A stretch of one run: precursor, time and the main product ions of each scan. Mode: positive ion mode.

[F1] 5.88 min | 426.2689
111.1201 21
155.0168 16
186.0769 20
213.0717 19
254.2544 20
281.1534 18
281.2037 16
285.2462 100
286.2516 27
379.0744 19

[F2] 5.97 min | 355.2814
114.9842 12
135.0821 15
144.0851 100
145.0896 16
215.0756 12
282.1061 27
294.9648 12
310.1051 20
317.1863 15
331.2264 18

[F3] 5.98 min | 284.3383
93.0706 6
129.1548 6
134.1012 6
153.0035 7
155.0462 5
158.1974 5
172.2090 21
186.2245 17
228.2736 21
284.3370 100

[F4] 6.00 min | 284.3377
91.0558 5
107.0900 8
158.1937 15
186.2258 14
188.8543 6
214.8425 6
228.2716 33
229.2743 7
272.0856 5
284.3373 100

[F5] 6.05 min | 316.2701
91.0575 12
98.9887 12
105.0732 100
106.0775 34
135.1249 23
189.0507 13
198.1357 13
268.3075 36
269.3248 18
306.1466 12

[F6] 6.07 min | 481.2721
218.9817 14
237.1089 16
258.9742 18
285.1370 14
305.1423 16
317.1743 15
321.2193 20
360.8115 15
396.0764 17
481.2734 100

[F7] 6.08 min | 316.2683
94.0674 24
97.0657 18
103.0572 23
105.0391 14
105.0736 100
139.0897 14
148.0770 23
268.3054 20
269.3069 17
314.3130 28

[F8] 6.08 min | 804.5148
203.1562 33
215.1436 38
231.1535 23
247.1467 23
281.1941 27
328.2273 33
360.2346 23
394.2728 29
574.3750 24
804.5201 100

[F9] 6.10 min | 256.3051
97.0659 9
115.0948 7
140.1103 8
144.1782 23
145.1827 11
154.9519 7
192.0994 8
198.0992 8
204.9447 8
256.3046 100

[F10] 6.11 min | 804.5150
187.1489 39
215.1434 50
231.1530 36
253.1946 40
281.1950 48
328.2278 38
394.2746 49
590.3707 31
640.4240 48
804.5156 100

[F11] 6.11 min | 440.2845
155.0123 15
268.2675 54
299.2625 100
299.3116 32
300.2607 42
321.2169 22
357.2419 17
437.2356 16
438.1985 21
438.2442 30

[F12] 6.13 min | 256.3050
108.0885 8
108.9811 9
143.0797 8
144.1811 15
157.9304 8
167.0463 9
186.2235 8
202.0553 8
227.0318 8
256.3045 100

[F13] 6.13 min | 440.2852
155.0150 11
268.2665 12
299.2638 100
300.2644 12
301.2749 7
357.2415 7
359.2510 7
437.2336 10
438.2048 9
438.2436 8

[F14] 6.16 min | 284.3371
102.1288 6
149.1347 5
158.1952 3
172.2116 5
184.2126 6
186.2258 77
187.2287 13
201.2461 3
228.2631 3
284.3359 100

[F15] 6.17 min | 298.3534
77.0409 13
94.9991 13
97.1050 14
102.0919 13
125.1024 14
133.0711 16
186.2258 65
214.2610 22
240.7960 14
298.3517 100

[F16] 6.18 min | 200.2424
85.1180 1
96.9363 2
114.1307 1
114.9569 1
116.1457 25
117.1487 2
154.0587 1
159.0438 1
165.0763 2
200.2421 100

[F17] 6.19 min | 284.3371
93.0726 7
95.0921 3
102.1295 5
172.2083 3
184.2063 3
186.2260 75
187.2302 22
200.2429 3
201.2027 3
284.3367 100

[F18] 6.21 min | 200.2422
49.0722 1
95.0900 1
114.1300 2
116.1456 19
117.0864 1
117.1483 2
127.0148 1
144.0573 1
170.1223 1
200.2415 100

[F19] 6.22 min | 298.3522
102.1306 6
106.0656 5
184.2095 6
186.2255 59
187.2301 6
214.2580 15
215.2594 3
280.1204 4
282.2802 4
298.3511 100

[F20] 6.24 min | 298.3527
102.1303 6
107.0891 4
184.2110 4
186.2262 55
187.2264 8
211.1015 4
214.2589 11
215.2596 4
282.2905 4
298.3531 100

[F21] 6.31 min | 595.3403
317.1510 39
318.2013 19
335.1580 100
336.1573 36
336.2070 19
337.2131 40
339.2170 19
353.1702 68
539.2771 23
595.3374 18

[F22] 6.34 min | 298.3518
100.1132 1
102.1290 4
184.2085 4
186.2253 72
187.2287 10
214.2571 3
298.3516 100

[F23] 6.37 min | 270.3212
100.1127 1
102.1297 4
114.1302 1
158.1968 1
184.2102 4
185.2141 1
186.2255 39
187.2281 5
188.2315 1
270.3207 100

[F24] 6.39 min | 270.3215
100.1169 1
102.1298 4
114.1300 1
184.2103 5
185.2114 1
186.2257 44
187.2296 6
270.3213 100

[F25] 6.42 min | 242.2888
93.0751 8
140.1240 9
142.1617 29
158.1943 35
159.1942 12
184.2138 12
186.2260 48
187.2310 8
198.2245 17
242.2896 100

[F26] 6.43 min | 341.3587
85.1074 13
90.9037 13
137.1402 10
148.0716 10
166.0582 12
195.0886 10
296.3001 100
297.2990 32
322.2168 11
341.3551 11

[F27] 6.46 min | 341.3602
83.0908 12
85.1051 14
121.1066 10
151.0952 19
179.0837 13
296.2992 100
297.3028 32
323.2329 16
339.2203 33
341.3606 14

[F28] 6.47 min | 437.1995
200.2388 64
202.0379 31
271.3174 37
303.1239 29
314.2169 28
331.2257 34
335.1671 32
337.2091 70
339.2251 31
437.1943 100

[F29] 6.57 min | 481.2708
89.0708 14
135.0783 14
166.0658 11
185.0213 12
288.1582 11
295.0078 11
311.2549 17
339.2179 18
345.1447 11
481.2696 100

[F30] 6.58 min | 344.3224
88.0780 23
106.0895 29
109.1032 13
131.9333 9
283.2667 100
284.2719 24
296.2941 10
303.1238 8
323.2500 10
344.3216 13

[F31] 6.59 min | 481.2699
89.0652 14
95.0861 11
133.0460 12
170.9997 12
206.0212 15
222.1516 12
311.2727 16
339.2321 15
374.7929 12
481.2682 100

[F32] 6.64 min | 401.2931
232.9602 6
283.2671 22
284.2621 11
296.3038 29
319.1916 6
339.2261 11
357.2311 8
359.2462 8
360.2549 7
401.2938 100

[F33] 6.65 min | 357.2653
95.0917 9
105.0714 8
108.1107 9
163.0845 14
165.0016 9
193.9848 8
211.0788 8
319.2001 11
337.2084 10
357.2643 100

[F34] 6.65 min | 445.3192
100.9818 8
103.0457 7
103.0599 6
167.0917 11
200.2387 13
247.0036 7
337.2178 10
341.2388 8
381.1027 7
445.3217 100

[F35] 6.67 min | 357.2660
81.0736 9
121.1105 9
165.0605 9
197.0322 11
207.0008 9
247.0708 10
337.2055 11
339.2235 12
355.2965 10
357.2672 100

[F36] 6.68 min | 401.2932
89.0651 7
133.0681 10
172.0063 7
283.2661 19
296.2975 12
337.8712 9
339.2191 22
357.2232 10
399.2578 7
401.2935 100

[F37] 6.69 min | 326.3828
102.1313 9
167.0905 7
168.0892 5
177.0769 7
194.0744 5
214.2565 39
223.0780 10
242.2880 5
251.0755 6
326.3826 100

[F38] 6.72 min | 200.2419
96.9363 1
114.1316 3
115.8976 1
116.1459 25
117.1498 3
118.9107 1
132.9771 1
159.1235 1
164.8944 1
200.2414 100

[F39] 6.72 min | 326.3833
100.1163 3
102.1310 5
167.0881 16
178.0752 4
179.0871 4
195.0828 7
214.2567 39
215.2591 8
223.0759 7
326.3826 100

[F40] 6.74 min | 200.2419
50.9827 1
76.9325 1
84.0847 1
99.9617 1
107.0469 1
107.0855 1
114.1296 1
116.1456 16
117.1482 3
200.2411 100

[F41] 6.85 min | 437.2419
185.0320 14
200.2380 46
201.2470 22
270.3268 30
271.3221 17
331.2576 20
337.2577 15
339.2270 31
357.2387 29
437.2411 100

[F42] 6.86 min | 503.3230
136.0757 8
173.1847 9
223.0233 9
243.0956 10
270.3205 38
271.3186 12
279.0961 14
294.2194 13
340.0964 10
503.3290 100

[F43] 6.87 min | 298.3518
82.0754 6
97.0695 6
102.1302 9
105.0735 10
139.0740 7
180.0475 6
186.2253 83
187.2322 20
254.1559 6
298.3521 100

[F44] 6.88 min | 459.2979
136.0688 11
203.1097 11
246.8633 10
251.1133 10
337.2168 10
339.2354 14
355.1948 11
371.0001 10
401.9712 10
459.2998 100

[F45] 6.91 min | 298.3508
85.1067 5
102.1318 8
105.0388 6
169.0864 5
186.2253 87
187.2292 13
193.0142 6
200.2387 5
242.0397 5
298.3507 100

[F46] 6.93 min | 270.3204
85.1045 1
100.1139 1
102.1296 4
114.1302 1
158.1939 1
184.2088 3
185.2119 1
186.2251 41
187.2277 6
270.3203 100

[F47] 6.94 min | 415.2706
107.0879 7
174.0698 8
205.1258 8
211.0671 9
319.1969 8
331.2242 10
337.2044 16
339.2215 8
340.2278 9
415.2704 100

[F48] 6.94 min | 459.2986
83.0905 10
146.8859 9
200.2414 9
319.1878 11
322.3195 10
339.2255 13
340.2278 10
354.2059 13
357.2352 9
459.2985 100

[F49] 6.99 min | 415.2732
107.0881 11
112.9886 11
119.0889 16
135.0828 14
152.9953 11
153.0592 11
295.2082 13
317.1859 17
355.2008 11
415.2740 100

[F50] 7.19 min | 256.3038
101.9688 11
115.9644 10
125.0994 9
125.1306 9
144.1782 44
145.1821 11
186.2234 13
187.1819 9
242.1629 9
256.3024 100

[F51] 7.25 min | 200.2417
94.8572 1
96.9410 2
97.9506 1
97.9683 1
101.9520 1
109.1029 1
116.1455 20
116.9757 1
117.1470 2
200.2411 100

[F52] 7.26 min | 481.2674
109.9850 12
189.0960 12
203.0527 12
247.1002 12
252.1154 12
270.1916 12
359.2720 13
372.8116 13
464.8896 12
481.2675 100

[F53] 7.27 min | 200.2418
83.9261 1
84.0810 1
85.1030 1
91.0570 1
114.1300 3
114.9462 1
116.1454 22
117.1506 1
137.9602 1
200.2410 100

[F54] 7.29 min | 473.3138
89.0668 5
117.0903 4
119.0841 4
144.0784 4
145.0750 4
167.1225 4
211.1566 4
377.1856 4
427.3046 5
473.3164 100

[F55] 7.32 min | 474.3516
144.0711 83
173.1347 77
178.1080 81
200.2399 97
270.2047 74
321.2169 95
337.2132 95
393.1147 100
395.0974 96
427.3108 85

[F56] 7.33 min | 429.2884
109.1089 4
133.0706 6
228.0645 3
324.3307 18
325.3392 11
336.1913 5
339.2308 4
358.2382 5
427.3470 5
429.2874 100

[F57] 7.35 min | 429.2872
95.0877 3
105.0061 4
133.9344 5
274.1958 4
324.3297 14
325.3334 9
362.2908 5
383.2854 3
427.6967 3
429.2868 100

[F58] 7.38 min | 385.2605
91.0550 5
107.0879 5
161.0926 6
173.1294 5
197.9973 5
253.1833 6
265.0181 5
310.1329 5
383.2203 5
385.2599 100

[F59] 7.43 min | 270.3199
100.1132 1
102.1293 4
114.1286 1
158.1930 1
184.2089 6
185.2129 1
186.2246 43
187.2272 7
270.3195 100

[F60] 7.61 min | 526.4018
85.1051 81
89.0615 100
199.0027 65
239.0151 63
343.7197 74
356.1762 63
399.2052 64
417.2003 65
477.8232 82
481.3748 88

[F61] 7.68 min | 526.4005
89.0616 62
133.0880 76
152.1182 25
177.1164 46
285.9342 26
327.2064 100
334.9888 30
355.1760 30
361.8137 28
443.8696 26

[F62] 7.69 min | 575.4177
173.0850 10
192.1006 9
235.1522 8
270.3210 15
271.3210 15
319.1890 11
399.1292 9
460.7878 8
530.0993 8
575.4161 100

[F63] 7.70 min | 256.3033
97.0828 10
101.0235 10
120.9654 9
122.9278 12
124.1097 10
144.1766 35
149.0473 16
186.2265 15
212.2002 11
256.3038 100

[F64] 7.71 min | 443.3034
177.0957 4
183.0681 4
185.0197 5
191.1087 15
192.1094 5
274.1559 4
355.2236 4
365.1830 4
393.2814 4
443.3036 100

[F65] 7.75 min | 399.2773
116.0105 8
170.9979 8
190.9929 13
220.9106 9
296.3062 13
297.3099 11
333.2415 11
337.2066 9
397.2513 9
399.2751 100

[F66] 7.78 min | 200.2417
64.0037 1
96.9377 1
113.8583 1
114.1296 2
114.9526 1
116.1459 22
117.1491 2
133.9779 1
197.1057 1
200.2410 100

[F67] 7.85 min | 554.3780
89.0665 12
165.1133 10
200.2397 17
216.1423 14
310.7485 12
326.1960 16
346.9435 11
389.2505 16
448.3068 14
554.3788 100

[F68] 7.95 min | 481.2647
130.1606 11
149.0707 11
182.9683 11
205.1250 11
226.8859 11
235.1305 12
281.0468 18
338.0229 11
401.2640 11
481.2666 100

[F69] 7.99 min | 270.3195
100.1128 1
102.1292 4
114.1284 1
158.1897 1
184.2086 4
186.2246 33
187.2268 5
270.3192 100

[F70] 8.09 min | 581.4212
89.0578 44
97.0670 51
117.0907 53
133.0879 100
331.2166 45
371.2541 49
389.2551 39
415.1147 41
447.2983 67
525.3031 46

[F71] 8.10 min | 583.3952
89.0615 10
133.0909 17
181.0535 9
270.3246 10
273.1701 15
331.2128 11
389.2504 10
447.2935 10
563.3808 18
583.3978 100

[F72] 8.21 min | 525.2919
98.9857 15
124.0894 16
174.9986 15
209.0005 15
271.2469 16
310.9633 16
325.0155 18
395.2340 15
523.3273 29
525.2924 100

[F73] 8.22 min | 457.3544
97.1002 11
133.9770 10
173.0790 10
213.0750 10
252.9578 10
281.9442 11
299.1307 10
392.2127 11
392.9492 10
457.3528 100

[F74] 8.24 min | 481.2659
84.0804 12
87.0480 11
139.9698 11
179.0367 10
226.2330 10
233.2378 11
286.9793 12
381.0780 11
441.2083 10
481.2650 100

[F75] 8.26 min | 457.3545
98.9617 11
177.1295 18
184.0043 10
265.8875 9
321.2364 11
337.9778 10
343.2385 10
383.0619 9
403.2120 15
457.3536 100

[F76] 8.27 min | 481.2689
115.0763 11
132.0515 12
179.0737 11
216.0531 12
223.0802 13
255.0057 10
263.9528 12
297.0604 10
479.3001 12
481.2673 100

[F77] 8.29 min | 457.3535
133.1045 10
213.9606 10
221.1287 10
239.0691 11
252.0352 10
283.2069 11
305.2116 10
339.2255 14
432.2358 10
457.3520 100

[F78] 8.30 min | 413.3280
100.0445 7
102.0546 8
137.0620 7
140.8980 7
239.0753 9
297.1498 8
298.9756 7
346.9632 7
369.1732 7
413.3284 100

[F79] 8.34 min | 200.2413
96.9406 1
114.1304 2
116.1447 22
117.1478 2
200.2403 100

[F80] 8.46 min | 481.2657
85.1006 8
155.9935 8
190.1246 13
196.9849 8
219.8860 10
254.1422 11
254.9150 8
437.2548 9
462.8448 8
481.2636 100

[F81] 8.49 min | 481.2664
130.1694 14
131.0030 13
169.0181 14
176.9813 13
200.2393 17
236.1306 24
374.6896 14
415.2718 13
479.2903 14
481.2638 100

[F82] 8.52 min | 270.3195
100.1148 1
102.1291 3
158.1937 1
184.2079 4
186.2238 36
187.2264 5
270.3189 100

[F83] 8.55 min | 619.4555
87.0480 42
87.9946 40
99.0885 46
175.1329 70
270.3125 39
271.3197 46
393.9717 44
413.9807 36
540.0157 100
617.4784 34

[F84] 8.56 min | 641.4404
175.1308 13
176.1356 10
200.2324 14
389.2562 22
447.2968 20
467.3848 10
505.3321 15
563.3751 16
621.4200 9
641.4433 100

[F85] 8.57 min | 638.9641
117.0930 48
157.1149 47
175.1336 49
383.9966 47
389.2577 63
447.2922 100
505.3306 47
506.3324 74
563.3720 44
621.4131 57

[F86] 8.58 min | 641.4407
117.0925 11
371.2430 13
389.2534 16
447.2887 24
448.2951 11
505.3337 21
508.0701 11
563.3770 11
633.3604 11
641.4396 100

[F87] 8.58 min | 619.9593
115.0770 41
175.1347 75
233.1770 51
243.9386 43
245.9440 73
289.9482 34
415.9741 35
477.9896 62
540.0106 100
617.4728 37

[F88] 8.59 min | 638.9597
117.0941 48
135.1094 55
387.2387 58
447.2898 89
505.3300 100
562.3628 60
563.3908 50
576.3868 46
636.4092 62
637.4064 91

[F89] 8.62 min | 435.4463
156.9810 4
170.9972 5
172.0030 4
173.0110 4
177.0034 4
199.0057 4
200.2393 100
201.2406 16
270.3163 23
331.1823 8

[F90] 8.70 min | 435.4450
116.1443 4
145.0126 4
173.0117 7
174.9956 4
184.9852 5
200.2389 100
201.2421 14
243.0898 4
270.3179 23
331.1895 5

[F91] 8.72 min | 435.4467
116.1443 4
156.9736 3
158.9940 4
174.9927 5
189.0121 4
200.2383 100
201.2410 12
202.2462 3
270.3176 10
271.3218 4

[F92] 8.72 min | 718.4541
201.2393 13
317.1674 19
476.1823 16
486.2826 37
546.3080 27
547.3064 14
658.4250 23
659.4268 15
716.4471 21
718.4528 100

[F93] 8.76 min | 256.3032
89.0626 14
113.0787 7
115.9671 10
144.1772 49
160.1748 7
172.9899 7
186.2289 8
226.0808 8
239.1122 8
256.3031 100

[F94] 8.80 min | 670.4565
175.1310 15
186.1361 10
371.2320 9
389.2463 16
390.2627 18
441.9518 13
447.2978 15
505.3341 11
563.3875 11
670.4618 100

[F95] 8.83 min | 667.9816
117.0872 49
296.1433 56
313.2027 60
389.2549 100
429.2957 47
447.2904 82
468.1286 55
506.3433 50
563.3736 44
621.4196 66

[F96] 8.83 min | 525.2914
98.9995 7
120.9059 7
133.0878 8
135.0772 7
150.1090 7
163.1469 8
171.0320 7
236.1281 12
261.8903 7
525.2880 100

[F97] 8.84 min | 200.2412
114.1288 3
116.1446 27
117.1476 4
200.2397 100

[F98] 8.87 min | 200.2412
85.1040 1
114.1291 2
116.1448 22
117.1480 3
200.2395 100

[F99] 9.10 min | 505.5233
151.0738 3
200.2374 12
270.1422 3
270.3156 100
271.3213 20
272.3229 4
273.2417 3
283.1277 3
331.2163 3
463.7997 3

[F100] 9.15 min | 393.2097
102.0920 13
103.9056 12
107.0474 13
154.0258 14
173.0114 17
174.9850 16
177.0890 20
200.2369 13
233.0357 14
393.2048 100

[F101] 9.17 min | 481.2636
98.9829 10
153.0348 9
171.0749 8
207.9884 8
210.8650 8
242.2767 13
266.9696 9
332.9915 8
339.3878 9
481.2628 100

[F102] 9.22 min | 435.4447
83.1131 2
106.0749 2
119.0848 2
200.2381 100
201.2415 17
249.1921 2
270.3177 21
271.3190 4
296.7747 2
313.1640 2

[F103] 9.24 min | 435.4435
98.9822 2
178.9981 3
186.2169 2
199.0253 2
200.1588 2
200.2377 100
201.2429 12
202.2412 3
270.3149 24
271.3175 6

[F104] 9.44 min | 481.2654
99.0541 8
129.9961 8
133.1081 7
163.1152 7
200.2357 15
201.2380 8
205.0946 7
242.2842 16
479.2410 7
481.2634 100

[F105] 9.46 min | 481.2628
133.1012 10
198.2254 15
242.2833 21
270.1488 8
270.2469 11
270.8845 9
356.9711 12
432.3773 10
479.2439 15
481.2618 100

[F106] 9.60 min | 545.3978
130.1666 4
146.1261 4
157.1017 4
200.2375 100
201.2405 21
242.2845 8
249.1888 4
270.3173 21
271.1596 4
271.3156 17

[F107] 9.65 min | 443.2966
123.1160 11
141.1260 11
151.0764 13
184.8881 11
200.2387 22
213.2532 10
253.0284 11
273.3274 11
441.6522 10
443.2972 100

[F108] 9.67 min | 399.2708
97.0661 14
121.0996 19
130.1604 23
144.0979 12
163.0848 13
200.2364 13
254.1173 13
255.1513 13
321.0650 14
399.2726 100

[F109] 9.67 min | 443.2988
81.0778 9
111.1080 8
137.0959 8
153.0570 8
156.0918 10
174.0491 9
200.2404 11
214.1161 8
249.9141 9
443.2956 100

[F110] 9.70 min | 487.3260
124.8911 7
130.1638 7
143.0831 8
144.1789 7
200.2379 35
201.2327 8
256.3208 8
418.0484 7
447.3680 7
487.3221 100

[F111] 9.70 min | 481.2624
98.9903 9
107.0823 6
130.1615 8
200.2366 16
242.2843 11
243.2871 7
256.2890 7
265.1634 6
324.9694 6
481.2624 100

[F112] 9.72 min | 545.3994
119.0867 3
121.0404 3
130.1547 4
144.0739 3
200.2384 100
201.2434 27
242.2835 7
270.3159 35
271.3187 9
321.1857 3

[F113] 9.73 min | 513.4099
136.0898 12
144.1813 12
200.2344 34
242.2856 12
250.1243 11
266.2390 15
307.1124 12
363.1630 13
506.0832 13
513.4082 100

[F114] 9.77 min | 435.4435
98.9928 2
116.1458 3
161.9158 1
184.1461 1
186.2219 3
200.2379 100
201.2404 15
226.0372 1
270.3155 23
271.3184 4

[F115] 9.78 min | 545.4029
116.1442 3
131.0931 3
200.2380 100
200.7650 3
201.2415 20
242.2885 4
270.3158 34
271.3195 8
272.3235 4
487.3055 3

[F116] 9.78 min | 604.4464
130.1612 100
131.1610 15
200.2395 24
201.2397 15
256.2964 26
270.3146 61
298.3486 15
322.1670 35
380.2286 11
438.1084 11

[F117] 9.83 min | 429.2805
95.0232 8
130.1594 8
146.1189 8
163.1153 8
175.1234 7
200.2375 15
339.1427 9
427.2305 8
427.3599 8
429.2831 100

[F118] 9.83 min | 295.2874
102.0901 5
130.1595 65
131.1649 8
149.0747 5
184.2048 9
186.2225 100
200.2356 9
201.2402 6
213.8457 4
262.7448 5

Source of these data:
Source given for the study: environmental samples
Acquired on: maXis
Preparation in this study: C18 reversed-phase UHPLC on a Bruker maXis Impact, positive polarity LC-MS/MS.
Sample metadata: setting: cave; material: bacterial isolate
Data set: Cave Bacteria Metabolic Profiling
Keywords: Cave Bacteria
